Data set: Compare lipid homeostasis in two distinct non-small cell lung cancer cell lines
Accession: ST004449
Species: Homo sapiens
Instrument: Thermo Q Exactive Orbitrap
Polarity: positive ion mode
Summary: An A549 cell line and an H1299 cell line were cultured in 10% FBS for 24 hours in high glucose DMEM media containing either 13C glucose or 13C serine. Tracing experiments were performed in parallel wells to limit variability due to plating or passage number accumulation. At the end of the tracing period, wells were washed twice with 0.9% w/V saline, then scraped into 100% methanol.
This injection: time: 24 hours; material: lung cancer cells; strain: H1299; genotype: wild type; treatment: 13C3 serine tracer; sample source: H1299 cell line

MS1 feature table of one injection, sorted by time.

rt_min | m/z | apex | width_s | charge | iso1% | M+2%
13.28 | 691.6206 | 2.5e5 | 16 | - | - | -
13.28 | 1492.1302 | 7.4e5 | 5 | 1 | 88 | 71
13.28 | 880.8303 | 2.5e5 | 13 | - | - | -
13.28 | 847.5437 | 2.3e5 | 8 | - | - | -
13.28 | 663.4535 | 1.9e5 | 5 | - | - | -
13.29 | 895.6160 | 5.3e5 | 15 | - | - | -
13.29 | 1497.1622 | 4.8e5 | 6 | 1 | 106 | 46
13.29 | 1642.1705 | 4.5e5 | 7 | - | - | -
13.29 | 1515.1124 | 2.7e5 | 3 | - | - | -
13.29 | 1598.1111 | 2.6e5 | 7 | 1 | 111 | -
13.29 | 567.4978 | 2.5e5 | 3 | - | - | -
13.29 | 1476.1324 | 2.4e5 | 4 | - | - | -
13.29 | 761.5298 | 2.1e5 | 3 | - | - | -
13.30 | 1574.1137 | 9.2e5 | 4 | 1 | 98 | 80
13.30 | 1532.1530 | 9.1e5 | 7 | 1 | 50 | -
13.30 | 1559.1789 | 8.3e5 | 5 | 1 | 71 | 71
13.30 | 1600.1244 | 3.2e5 | 6 | - | - | -
13.30 | 1545.1587 | 2.8e5 | 5 | - | - | -
13.30 | 569.5378 | 2.7e5 | 5 | - | - | -
13.31 | 1535.0807 | 5.8e5 | 6 | 1 | 47 | -
13.31 | 846.5398 | 4.8e5 | 6 | - | - | -
13.31 | 1509.1624 | 3.6e5 | 5 | 1 | 90 | -
13.31 | 934.6375 | 2.9e5 | 9 | - | - | -
13.32 | 706.5274 | 1.3e6 | 6 | 1 | 32 | -
13.32 | 646.5841 | 1.8e5 | 10 | - | - | -
13.33 | 522.5966 | 1.0e6 | 12 | 1 | 45 | -
13.33 | 1550.1138 | 9.0e5 | 6 | 1 | 87 | 84
13.33 | 708.5473 | 8.0e5 | 5 | - | - | -
13.33 | 568.5344 | 6.8e5 | 6 | - | - | -
13.33 | 1535.1776 | 6.7e5 | 6 | 1 | 87 | -
13.33 | 1544.1534 | 5.6e5 | 5 | - | - | -
13.33 | 1532.0691 | 5.4e5 | 6 | 1 | 148 | 105
13.33 | 1512.0988 | 5.1e5 | 5 | 1 | 114 | -
13.33 | 1524.0974 | 3.6e5 | 7 | 1 | 107 | 97
13.33 | 719.6056 | 3.0e5 | 3 | - | - | -
13.33 | 720.6087 | 2.3e5 | 6 | - | - | -
13.33 | 602.4888 | 2.1e5 | 4 | - | - | -
13.34 | 1500.1367 | 4.2e5 | 7 | 1 | 79 | -
13.34 | 535.3664 | 2.5e5 | 7 | - | - | -
13.34 | 1573.1003 | 2.4e5 | 7 | - | - | -
13.34 | 930.6068 | 2.1e5 | 6 | - | - | -
13.35 | 601.5188 | 5.5e5 | 5 | 1 | 49 | -
13.35 | 778.5739 | 5.0e5 | 8 | - | - | -
13.35 | 625.4918 | 2.8e5 | 7 | - | - | -
13.35 | 888.5694 | 2.6e5 | 7 | - | - | -
13.35 | 1475.0855 | 2.4e5 | 6 | - | - | -
13.35 | 721.6111 | 2.2e5 | 4 | - | - | -
13.35 | 960.6537 | 3.8e5 | 3 | - | - | -
13.35 | 1464.1368 | 2.5e5 | 7 | - | - | -
13.35 | 819.5675 | 2.3e5 | 4 | - | - | -
13.35 | 677.5828 | 2.2e5 | 6 | - | - | -
13.35 | 955.8513 | 2.2e5 | 6 | - | - | -
13.35 | 842.6376 | 2.1e5 | 4 | - | - | -
13.35 | 1508.0692 | 2.1e5 | 4 | 1 | 80 | -
13.35 | 531.4618 | 1.5e5 | 6 | - | - | -
13.37 | 736.5275 | 1.2e6 | 6 | 1 | 57 | -
13.37 | 910.6387 | 5.9e5 | 6 | 1 | 55 | -
13.37 | 738.5407 | 5.4e5 | 9 | 1 | 45 | -
13.37 | 915.5937 | 4.2e5 | 5 | 1 | 54 | -
13.37 | 940.2848 | 3.9e5 | 5 | 1 | 56 | -
13.37 | 661.6165 | 3.1e5 | 16 | - | - | -
13.37 | 696.4938 | 2.3e5 | 6 | - | - | -
13.37 | 944.6304 | 2.1e5 | 4 | - | - | -
13.37 | 1527.1578 | 2.0e5 | 4 | - | - | -
13.37 | 1476.1372 | 1.8e5 | 5 | - | - | -
13.37 | 804.4926 | 1.7e5 | 5 | - | - | -
13.37 | 565.5660 | 1.7e5 | 8 | - | - | -
13.38 | 893.6112 | 1.2e6 | 6 | 1 | 44 | -
13.38 | 683.5965 | 7.3e5 | 6 | 1 | 59 | -
13.38 | 938.2861 | 5.7e5 | 5 | - | - | -
13.38 | 658.5250 | 5.2e5 | 6 | 1 | 40 | -
13.38 | 818.5658 | 5.1e5 | 7 | - | - | -
13.38 | 816.5543 | 4.8e5 | 5 | - | - | -
13.38 | 777.5477 | 3.3e5 | 6 | - | - | -
13.38 | 1643.1835 | 2.2e5 | 4 | - | - | -
13.38 | 1582.1725 | 2.1e5 | 8 | - | - | -
13.38 | 1153.8568 | 1.5e5 | 3 | - | - | -
13.39 | 780.5898 | 1.1e6 | 7 | 1 | 51 | -
13.39 | 701.5753 | 3.3e5 | 17 | - | - | -
13.39 | 502.4981 | 3.0e5 | 6 | - | - | -
13.39 | 880.5828 | 1.7e5 | 5 | - | - | -
13.39 | 631.5657 | 1.6e5 | 7 | - | - | -
13.40 | 569.2992 | 5.1e5 | 25 | - | - | -
13.40 | 1503.1538 | 4.6e5 | 9 | - | - | -
13.40 | 943.6270 | 3.3e5 | 5 | - | - | -
13.40 | 724.6642 | 3.0e5 | 7 | - | - | -
13.40 | 831.5916 | 2.6e5 | 9 | - | - | -
13.40 | 726.5047 | 2.5e5 | 4 | - | - | -
13.40 | 954.8484 | 2.5e5 | 23 | - | - | -
13.40 | 503.5014 | 1.8e5 | 5 | - | - | -
13.40 | 961.6575 | 1.8e5 | 5 | - | - | -
13.41 | 753.5877 | 8.7e5 | 5 | 1 | 54 | -
13.41 | 562.5076 | 5.3e5 | 5 | - | - | -
13.41 | 842.5901 | 4.5e5 | 6 | - | - | -
13.41 | 822.5403 | 4.2e5 | 12 | 1 | 71 | -
13.41 | 735.6173 | 4.1e5 | 2 | - | - | -
13.41 | 1092.8878 | 3.3e5 | 12 | - | - | -
13.41 | 756.5897 | 2.8e5 | 2 | - | - | -
13.41 | 750.5824 | 2.8e5 | 3 | - | - | -
13.41 | 666.5066 | 2.4e5 | 8 | - | - | -
